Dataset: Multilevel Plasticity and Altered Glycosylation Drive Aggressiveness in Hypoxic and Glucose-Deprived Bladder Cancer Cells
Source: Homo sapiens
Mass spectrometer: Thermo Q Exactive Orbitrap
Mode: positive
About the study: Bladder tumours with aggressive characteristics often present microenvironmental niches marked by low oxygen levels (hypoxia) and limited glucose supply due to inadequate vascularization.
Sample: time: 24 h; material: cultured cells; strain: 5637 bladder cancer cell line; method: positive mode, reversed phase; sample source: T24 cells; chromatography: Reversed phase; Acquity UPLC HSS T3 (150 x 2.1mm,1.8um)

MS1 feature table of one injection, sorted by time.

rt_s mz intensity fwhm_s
344 197.0372 1.2e5 260
344 177.0912 8.9e4 35
344 125.9912 8.2e4 22
344 285.8939 8.1e4 30
344 159.1168 6.1e4 7
345 295.9683 7.6e4 26
345 149.0599 6.7e4 13
346 171.1380 2.9e5 15
346 101.9848 9.8e4 268
346 126.0242 8.7e4 152
346 213.9829 8.7e4 19
346 205.9716 8.4e4 43
346 111.0098 8.3e4 31
346 297.9254 8.2e4 18
348 136.0639 2.6e5 36
348 171.0056 2.0e5 318
348 182.9917 1.7e5 161
348 241.0682 1.0e5 58
348 149.1325 9.4e4 199
348 167.0703 7.8e4 20
348 109.0765 7.7e4 23
348 83.0862 7.4e4 14
348 81.5179 7.2e4 19
349 265.1223 2.1e5 10
349 136.0168 2.1e5 77
349 280.0977 1.3e5 8
349 370.0261 9.5e4 5
350 258.8969 9.3e4 31
350 240.0680 9.3e4 6
350 249.1447 7.9e4 6
350 179.1430 7.8e4 12
350 129.1275 7.5e4 17
350 211.1330 6.8e4 36
351 143.0107 7.3e4 11
353 181.0285 2.2e5 261
353 193.1588 8.0e4 178
353 115.9578 7.1e4 13
354 130.0435 9.7e4 131
354 205.1588 7.3e4 14
355 154.9842 1.3e5 38
